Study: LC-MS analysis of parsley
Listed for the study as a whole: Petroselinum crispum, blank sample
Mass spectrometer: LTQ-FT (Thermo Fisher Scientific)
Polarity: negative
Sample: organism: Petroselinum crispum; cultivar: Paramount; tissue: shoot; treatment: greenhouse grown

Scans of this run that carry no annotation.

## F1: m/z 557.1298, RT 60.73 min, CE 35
strong (>30%): 513.1376
medium (5-30%): 535.0320
weak (<5%): 349.2178 471.2216

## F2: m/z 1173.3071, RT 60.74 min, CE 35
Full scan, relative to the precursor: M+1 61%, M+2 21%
strong (>30%): 1129.2051
medium (5-30%): 1087.1504
weak (<5%): 469.2625 717.1939 760.7432 761.4147 965.0570 1043.0803 1052.6527 1155.2450

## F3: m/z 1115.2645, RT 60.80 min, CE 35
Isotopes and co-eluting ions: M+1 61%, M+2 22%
strong (>30%): 1027.2505 1070.8975
medium (5-30%): 1026.5305 1028.8947
weak (<5%): 367.1221 659.0984 863.1390 980.3057 985.1135 1096.4042

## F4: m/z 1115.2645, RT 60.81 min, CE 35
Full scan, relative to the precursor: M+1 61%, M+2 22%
strong (>30%): 1027.2556 1028.2378 1071.8925
medium (5-30%): 1030.0083 1070.9990
weak (<5%): 367.1130 368.1635 660.2346 863.1445 864.1810 986.2509 1029.0962 1053.2542 1054.2686 1097.9243

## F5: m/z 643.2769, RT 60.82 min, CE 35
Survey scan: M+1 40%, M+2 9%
strong (>30%): 611.2495
medium (5-30%): 520.1768 567.2945
weak (<5%): 488.2683 599.2724

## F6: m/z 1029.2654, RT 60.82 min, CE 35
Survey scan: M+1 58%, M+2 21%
strong (>30%): 985.5090 986.2495
weak (<5%): 660.2084 821.2579 822.2710 944.2260 1011.9724

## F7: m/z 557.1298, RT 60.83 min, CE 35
strong (>30%): 513.0958
medium (5-30%): 535.0129
weak (<5%): 349.2678 471.0273

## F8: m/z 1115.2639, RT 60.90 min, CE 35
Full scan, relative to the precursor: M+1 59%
strong (>30%): 1027.0876
medium (5-30%): 1071.0479
weak (<5%): 367.1069 863.1608 985.1188 1027.7811 1029.0961 1052.9497 1070.2169 1097.1749

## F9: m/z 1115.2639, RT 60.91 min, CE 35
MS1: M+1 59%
strong (>30%): 1028.2185
medium (5-30%): 1027.1644 1072.1240
weak (<5%): 703.6584 864.3669 919.4495 986.0453 1029.7953 1039.7272 1054.2401 1071.4846 1084.4745 1088.8748

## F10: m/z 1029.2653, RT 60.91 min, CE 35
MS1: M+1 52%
strong (>30%): 985.0811
weak (<5%): 659.0576 821.3036 943.1561

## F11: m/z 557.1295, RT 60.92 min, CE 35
strong (>30%): 513.1370
medium (5-30%): 534.9857
weak (<5%): 349.1837 471.2188

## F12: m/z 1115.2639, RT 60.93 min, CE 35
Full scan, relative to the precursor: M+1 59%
strong (>30%): 1029.1068 1072.8694
medium (5-30%): 1031.3311
weak (<5%): 611.5159 661.2892 794.5812 810.0594 987.2427 989.1559 1017.4971 1028.1290 1039.6710 1054.0032 1070.9576 1085.4500

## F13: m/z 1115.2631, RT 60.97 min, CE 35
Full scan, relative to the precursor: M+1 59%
strong (>30%): 1027.2333 1028.1484 1071.8711
medium (5-30%): 1029.9275 1070.9130
weak (<5%): 367.1031 368.0829 567.0000 660.2531 703.0348 864.3638 985.1178 1054.1046 1072.5344

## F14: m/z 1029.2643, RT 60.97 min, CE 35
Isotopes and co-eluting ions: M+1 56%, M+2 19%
strong (>30%): 985.1133
weak (<5%): 291.0707 659.0173 821.1620 943.0309

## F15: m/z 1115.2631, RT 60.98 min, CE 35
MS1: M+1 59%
strong (>30%): 1029.1447 1073.1877
medium (5-30%): 1026.9944 1028.0847 1072.4342
weak (<5%): 412.0592 587.2480 727.4108 904.0400 939.2786 987.1697 1008.8207 1030.9851 1054.9213 1071.2502 1087.4988 1098.9707 1099.5906

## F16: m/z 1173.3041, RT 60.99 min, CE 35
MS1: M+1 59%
strong (>30%): 1130.1460
medium (5-30%): 469.1826 717.3672 718.3387 761.1011 762.1126 1129.1665
weak (<5%): 470.3254 660.4084 704.1246 966.5270 968.5101 986.1512 1088.2532 1097.3862

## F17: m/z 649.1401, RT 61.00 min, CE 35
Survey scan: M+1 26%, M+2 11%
strong (>30%): 605.1870
weak (<5%): 630.3417 631.3449

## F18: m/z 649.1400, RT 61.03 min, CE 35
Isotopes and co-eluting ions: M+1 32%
strong (>30%): 605.1925
weak (<5%): 588.2289 617.3745 630.1358

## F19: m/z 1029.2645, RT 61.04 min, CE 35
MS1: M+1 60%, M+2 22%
strong (>30%): 985.2632
medium (5-30%): 984.6284
weak (<5%): 821.2987 864.5521

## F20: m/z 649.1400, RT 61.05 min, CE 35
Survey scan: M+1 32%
strong (>30%): 606.2217
medium (5-30%): 589.4527 605.5748 631.9075
weak (<5%): 283.1067 298.1723 299.0583 341.0172 343.2335 383.7828 445.8832 577.7391 590.3998 603.7233 608.9478 618.2079 627.5586 628.8327

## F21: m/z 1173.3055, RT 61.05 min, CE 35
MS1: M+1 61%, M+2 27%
strong (>30%): 1130.2477
medium (5-30%): 469.2941 470.4114 718.2906 762.1641
weak (<5%): 407.1224 451.2011 545.5411 659.2764 717.1313 760.9432 865.9513 966.2469 1079.0223 1088.0913

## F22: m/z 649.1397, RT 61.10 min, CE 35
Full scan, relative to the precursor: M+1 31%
strong (>30%): 605.1967

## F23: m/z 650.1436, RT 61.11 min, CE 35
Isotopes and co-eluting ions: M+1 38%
strong (>30%): 606.2436
medium (5-30%): 269.1875 282.9278 284.1705 285.1671 298.3584 412.1723 442.9984 445.3594 458.3348 474.2988 517.3259 564.4650 603.3420 610.4208 614.8190 631.8946 633.6341

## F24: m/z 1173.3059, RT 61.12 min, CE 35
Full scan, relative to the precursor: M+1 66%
strong (>30%): 1129.1322
medium (5-30%): 469.1635 659.2985 717.0262 761.0563
weak (<5%): 450.2811 509.3665 699.0386 703.1923 916.5079 965.1150 1008.7749 1009.5735 1087.0598 1107.3455 1127.9069 1132.8436 1154.2950

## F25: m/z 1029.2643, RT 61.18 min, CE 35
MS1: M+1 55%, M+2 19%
strong (>30%): 986.2290
medium (5-30%): 985.1520
weak (<5%): 618.1833 822.2487 866.1781

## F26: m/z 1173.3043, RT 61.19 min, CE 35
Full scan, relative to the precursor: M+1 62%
strong (>30%): 1129.2601
medium (5-30%): 469.1714 717.3081 761.0730 1128.6365
weak (<5%): 325.3077 471.1205 615.0605 659.3818 702.8108 964.8945 985.3083 994.0902 1040.9651 1043.9885 1110.9329 1131.3586 1154.9686

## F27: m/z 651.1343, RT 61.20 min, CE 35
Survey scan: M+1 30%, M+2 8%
strong (>30%): 284.0693 298.0725 299.0510
medium (5-30%): 255.1358 256.1872 271.1666 283.0992 285.1026 297.2977 327.0788 341.1217 429.0991 443.2635 489.3051 607.2202 623.2338
weak (<5%): 226.9212 257.1134

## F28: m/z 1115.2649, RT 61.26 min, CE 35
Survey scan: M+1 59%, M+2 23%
strong (>30%): 1027.0840
medium (5-30%): 1028.9272 1070.6205 1071.2567
weak (<5%): 592.6540 659.1561 702.8530 863.3052 985.2886 1053.0891 1093.4763 1097.0919

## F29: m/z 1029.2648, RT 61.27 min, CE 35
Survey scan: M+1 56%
strong (>30%): 986.1171
medium (5-30%): 822.2440 985.0807
weak (<5%): 291.2016 292.1808 325.0468 368.1925 617.2520 618.2060 660.2623 821.0404 893.6068 969.2375

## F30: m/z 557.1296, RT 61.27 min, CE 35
strong (>30%): 513.0779
medium (5-30%): 535.0374
weak (<5%): 349.2185 471.1522

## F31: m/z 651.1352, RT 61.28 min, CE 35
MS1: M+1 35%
strong (>30%): 284.1244 298.0695 299.0400
medium (5-30%): 226.9372 255.1140 271.0724 283.1109 285.0779 297.0532 327.1735 341.2693 429.1904 443.2224 489.1607 607.1976
weak (<5%): 353.1731 445.4338 623.1956

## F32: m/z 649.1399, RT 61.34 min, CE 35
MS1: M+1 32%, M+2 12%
strong (>30%): 606.1025
medium (5-30%): 299.2300 631.0684 632.0312
weak (<5%): 251.1768 283.0562 283.9186 297.1474 412.9324 448.1514 456.3448 473.3828 562.3923 566.3115 569.0891 578.3478 589.5590 607.4643

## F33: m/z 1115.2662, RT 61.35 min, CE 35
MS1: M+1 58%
strong (>30%): 1027.0972 1070.9800
medium (5-30%): 659.1329
weak (<5%): 386.1069 703.0728 753.7941 863.2147 925.4253 983.1274 985.2285 1028.1246 1070.2587 1085.5757 1095.9470

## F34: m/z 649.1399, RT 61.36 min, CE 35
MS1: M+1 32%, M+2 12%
strong (>30%): 284.0774 298.0322 299.1749
medium (5-30%): 255.0032 271.0602 283.0097 285.1272 297.0483 327.1473 429.2016 443.0695 489.2137
weak (<5%): 207.1687 227.0502 269.1966 606.4522 607.1848 632.5544

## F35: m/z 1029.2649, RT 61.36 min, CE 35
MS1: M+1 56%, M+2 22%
strong (>30%): 986.2313
medium (5-30%): 985.3999
weak (<5%): 291.0390 292.2375 326.1719 367.1260 368.0295 617.2484 659.0495 660.1400 704.1071 822.3398 866.2413 867.2865 942.3810 1011.3849

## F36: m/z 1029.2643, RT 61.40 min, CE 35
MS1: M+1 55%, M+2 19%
strong (>30%): 985.1094
medium (5-30%): 821.2378
weak (<5%): 291.1736 325.1179 367.0745 617.0159 658.9836 1011.0282

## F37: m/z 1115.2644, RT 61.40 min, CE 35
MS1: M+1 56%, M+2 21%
strong (>30%): 1027.1787 1071.0883
medium (5-30%): 659.0563 703.0336
weak (<5%): 367.2764 656.8541 672.3898 863.2181 965.3785 984.9072 1008.9139 1028.9948 1053.0602 1084.4213 1097.0144

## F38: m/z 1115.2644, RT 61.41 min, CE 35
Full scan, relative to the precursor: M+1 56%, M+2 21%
strong (>30%): 1028.1362 1072.0519
medium (5-30%): 660.0697 1027.3105 1030.4634 1071.3010
weak (<5%): 368.0149 373.3980 658.8991 677.0574 703.7122 863.9003 883.2729 908.3134 984.6895 986.0283 1053.2373 1084.7920

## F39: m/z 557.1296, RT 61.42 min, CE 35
strong (>30%): 513.1218
medium (5-30%): 535.0834
weak (<5%): 349.1912 367.2793 471.3085

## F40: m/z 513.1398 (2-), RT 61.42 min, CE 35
strong (>30%): 163.0270 291.1149 349.1737 367.0766 469.2056
medium (5-30%): 145.0105 187.0079 211.1573 292.2244 325.0781 338.0901 440.2031 491.1939 495.1195 659.2021 863.1579 881.0003 882.0663

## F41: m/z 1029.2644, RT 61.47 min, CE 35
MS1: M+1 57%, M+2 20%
strong (>30%): 985.1294
medium (5-30%): 821.1997
weak (<5%): 291.1489 325.0841 367.1082 617.0424 659.1044 702.7010 1010.1313

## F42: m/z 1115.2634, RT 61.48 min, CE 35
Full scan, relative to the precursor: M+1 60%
strong (>30%): 1028.1218 1072.0891
medium (5-30%): 659.1201 660.3208 703.1790 703.9963 1026.9591 1030.1396 1071.2966
weak (<5%): 367.1086 368.3094 506.4104 808.2352 863.2288 864.0735 1010.7152 1054.0868 1096.9762

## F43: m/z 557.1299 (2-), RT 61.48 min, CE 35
strong (>30%): 513.1255
medium (5-30%): 535.0501
weak (<5%): 471.3001

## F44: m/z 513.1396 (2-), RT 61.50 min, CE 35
strong (>30%): 163.0237 291.1434 349.1860 367.2123 469.2047 881.1453
medium (5-30%): 145.0865 187.1447 211.0438 292.0621 325.2404 440.2162 491.1354 659.1285 660.3387 771.0972 863.2275 882.2180

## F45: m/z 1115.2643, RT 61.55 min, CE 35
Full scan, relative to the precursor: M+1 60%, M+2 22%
strong (>30%): 1028.0791 1072.1392
medium (5-30%): 658.9417 660.0747 704.1284 985.5824 1071.2474 1097.7848
weak (<5%): 367.1218 368.0898 678.3481 907.9203 1027.0599 1028.6853 1029.9985 1038.2943 1084.6150 1098.5353

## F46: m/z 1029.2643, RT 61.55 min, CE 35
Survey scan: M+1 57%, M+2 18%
strong (>30%): 985.1024
weak (<5%): 291.0832 325.2421 366.9840 617.2349 659.1802 702.8792 767.0227 821.2692 943.3013 963.4786

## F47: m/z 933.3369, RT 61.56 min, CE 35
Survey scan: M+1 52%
strong (>30%): 889.2985
medium (5-30%): 799.2750
weak (<5%): 499.1319 605.4362 757.1833 797.4392 855.3271 914.7812

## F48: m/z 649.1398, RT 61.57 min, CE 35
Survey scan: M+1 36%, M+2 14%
strong (>30%): 605.2336
medium (5-30%): 588.3627 630.2485
weak (<5%): 272.1519 501.2370 569.0900 586.4060 606.1651 616.4406

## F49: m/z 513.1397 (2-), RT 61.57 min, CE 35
strong (>30%): 163.0861 291.1607 349.1785 367.1749 469.2563 881.0870
medium (5-30%): 145.1232 187.0484 219.1943 292.1284 329.1309 491.1600 659.2227 863.0541 864.0788
weak (<5%): 307.2510 325.1302 440.2974

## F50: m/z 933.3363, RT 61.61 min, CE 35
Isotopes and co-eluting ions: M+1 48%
strong (>30%): 889.2776
medium (5-30%): 799.2795
weak (<5%): 341.1035 415.3917 563.4907 610.7055 657.8023 749.4721 757.1827 789.3848 901.3046 915.2014

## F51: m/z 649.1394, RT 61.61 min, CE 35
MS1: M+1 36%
strong (>30%): 605.1469
medium (5-30%): 630.3969
weak (<5%): 272.0618 458.9750 529.0845 537.4617 545.7969 551.6093 559.1664 586.2598 587.8503 588.5748 589.3650 603.5530 605.9977 616.2151 617.3002 631.2586

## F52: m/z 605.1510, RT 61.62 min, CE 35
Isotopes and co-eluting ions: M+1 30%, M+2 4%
strong (>30%): 269.0842 473.2496 545.1348 563.2502
medium (5-30%): 443.2217
weak (<5%): 311.2234 455.1379

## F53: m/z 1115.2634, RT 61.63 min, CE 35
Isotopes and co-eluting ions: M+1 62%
strong (>30%): 1029.3538 1073.0383
medium (5-30%): 659.0752 660.1086 679.5224 703.7692 704.6241 903.4410 941.7728 987.1466 1028.5192 1030.0537 1045.8757 1087.7500 1094.7483
weak (<5%): 420.4294 589.1292 844.2965

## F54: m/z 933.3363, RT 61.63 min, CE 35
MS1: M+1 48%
strong (>30%): 890.3961
medium (5-30%): 741.9745 758.0692 796.4147 800.2231 871.7747 873.9721 889.1428 916.6409
weak (<5%): 345.0808 357.3726 396.9478 416.3312 476.2794 664.2593 770.2597 861.7580 908.8928

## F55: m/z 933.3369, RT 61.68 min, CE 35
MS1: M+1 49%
strong (>30%): 889.3243
medium (5-30%): 757.1841
weak (<5%): 415.3178 456.9865 551.2963 596.1923 739.2667 770.9157 797.3574 799.4483 900.7390 905.5875 915.2023

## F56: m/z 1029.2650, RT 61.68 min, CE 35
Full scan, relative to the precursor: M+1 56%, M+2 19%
strong (>30%): 986.2042
medium (5-30%): 822.1337 985.5883
weak (<5%): 292.2606 325.2340 326.0161 496.1266 588.4100 617.1625 618.4568 659.4316 684.7454 702.9330 821.3499 845.0637 944.0557 968.2839 1007.6138

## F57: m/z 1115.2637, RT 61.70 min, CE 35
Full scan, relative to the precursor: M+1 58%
strong (>30%): 1029.0457
medium (5-30%): 653.0774 660.1743 703.9913 881.0820 963.1956 1009.1975 1026.7742 1028.4403 1029.7791 1072.7894 1073.4650
weak (<5%): 412.1860 703.1334 850.1292 877.9327 994.3615 1031.0670

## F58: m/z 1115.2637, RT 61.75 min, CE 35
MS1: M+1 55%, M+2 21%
strong (>30%): 1027.1107 1071.1655
medium (5-30%): 659.1017 702.9111 1028.6146 1070.4857
weak (<5%): 367.1460 660.5125 718.9143 859.3983 862.8507 939.4048 983.8828 996.4514 997.4497 1027.7902 1029.3021 1052.8226

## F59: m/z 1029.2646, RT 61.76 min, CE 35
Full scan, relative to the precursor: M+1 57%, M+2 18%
strong (>30%): 986.1411
medium (5-30%): 821.0469 822.2091 985.3464 1012.0544
weak (<5%): 325.1902 441.4324 521.5930 659.3090 660.3379 715.4765 790.0684 866.5303 942.2529 943.2997 944.2566 950.1201 1014.5791

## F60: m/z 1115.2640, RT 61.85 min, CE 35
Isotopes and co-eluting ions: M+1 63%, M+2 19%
strong (>30%): 1027.2170 1071.0571
medium (5-30%): 659.1939 702.9540 985.1907 1026.5620 1028.6423
weak (<5%): 367.0739 495.3235 513.0637 836.2186 842.1206 854.6421 855.4760 863.0319 868.3864 1070.3240 1097.2234

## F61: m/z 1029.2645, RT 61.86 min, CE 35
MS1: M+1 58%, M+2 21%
strong (>30%): 986.0472
medium (5-30%): 660.1235 822.1754 986.7249
weak (<5%): 291.3162 494.9489 659.0307 839.9255 868.1990 943.1259 944.1410 1012.0635

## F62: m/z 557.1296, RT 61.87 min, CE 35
strong (>30%): 513.1297
medium (5-30%): 534.9763
weak (<5%): 349.2098 471.3286

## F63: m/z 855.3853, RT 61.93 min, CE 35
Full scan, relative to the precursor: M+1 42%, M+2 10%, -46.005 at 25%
strong (>30%): 403.2083 524.1938 545.2920 587.4267 693.0986 773.3818 795.3229 811.3115 813.6818 832.6528 837.7787
medium (5-30%): 525.1648 568.8220 613.4614 708.8620 731.2112 767.1169 809.1612

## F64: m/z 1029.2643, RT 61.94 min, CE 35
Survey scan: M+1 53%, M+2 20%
strong (>30%): 985.1824
weak (<5%): 291.1141 324.9971 659.1287 702.6332 821.0698 943.0411 1011.1128

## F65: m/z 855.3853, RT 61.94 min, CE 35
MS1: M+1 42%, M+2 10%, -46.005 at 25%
strong (>30%): 563.2399 693.6909 714.9940 793.4702 813.6569 814.7571 837.8651 838.7429
medium (5-30%): 307.3200 545.0185 546.9781 593.0530 680.3154 726.2629 727.5181 743.1921 795.4220 810.7990

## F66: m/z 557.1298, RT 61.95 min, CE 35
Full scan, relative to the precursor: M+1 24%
strong (>30%): 513.1218
medium (5-30%): 535.0338
weak (<5%): 349.0871 471.0751 539.2004

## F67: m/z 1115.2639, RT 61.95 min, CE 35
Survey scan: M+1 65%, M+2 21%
strong (>30%): 1027.2074 1070.9650
medium (5-30%): 513.0080 659.1945 703.0323 936.5613 968.2173 996.3530 1028.3724 1055.2114
weak (<5%): 367.3059 411.0384 749.0110 938.6473 953.4980 1010.3096 1051.0203 1097.3157

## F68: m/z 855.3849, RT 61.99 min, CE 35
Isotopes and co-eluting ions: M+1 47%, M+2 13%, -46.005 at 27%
strong (>30%): 471.3336 692.9193 809.4630 811.3546
medium (5-30%): 268.7906 303.2707 531.3560 563.1431 633.6150 664.3777 711.5064 769.3420 782.0192 795.4739 810.5301 813.4644 837.0182 840.2168

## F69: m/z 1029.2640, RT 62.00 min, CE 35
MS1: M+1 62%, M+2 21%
strong (>30%): 985.0981
medium (5-30%): 659.1301
weak (<5%): 325.0984 703.1471 820.5911 821.3009 942.9941 983.4095

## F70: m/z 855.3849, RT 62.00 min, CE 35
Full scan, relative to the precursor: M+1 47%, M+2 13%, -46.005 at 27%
strong (>30%): 418.0165 624.0740 709.0457 758.0485 790.7030 796.5637 812.2520 814.6429 829.7973 838.1965
medium (5-30%): 525.5810 586.0374 632.2895 694.7786 766.3141 787.4711 793.7599 820.4464

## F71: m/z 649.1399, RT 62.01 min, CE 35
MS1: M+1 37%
strong (>30%): 605.2688
medium (5-30%): 501.3023 502.3254 604.5693 630.1497 631.2234
weak (<5%): 283.2129 299.2028 469.5585 494.1671 503.3784 586.3547 588.4019 589.2099 601.4259 602.9330 606.2599 617.3422

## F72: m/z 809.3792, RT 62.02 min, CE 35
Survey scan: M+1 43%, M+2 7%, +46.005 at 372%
strong (>30%): 559.2177 577.2026
medium (5-30%): 397.1763 415.2737
weak (<5%): 253.1994 439.3162 485.1490 541.2313 647.2943 777.1874 786.6814 791.2172

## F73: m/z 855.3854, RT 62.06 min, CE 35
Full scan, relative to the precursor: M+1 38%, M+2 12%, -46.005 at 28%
strong (>30%): 587.1013 693.4318 697.1494 811.3261
medium (5-30%): 269.0986 301.8673 387.2487 412.1854 592.9489 605.0522 617.8105 637.2449 701.5533 744.4359 806.6064 808.7359 819.4398 837.4814

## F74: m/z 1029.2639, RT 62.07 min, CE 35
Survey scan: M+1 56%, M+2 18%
strong (>30%): 985.2772
medium (5-30%): 659.1276 821.1820 984.6700
weak (<5%): 290.9915 325.1024 702.8141 736.6356 942.9314 1007.2219 1010.2935
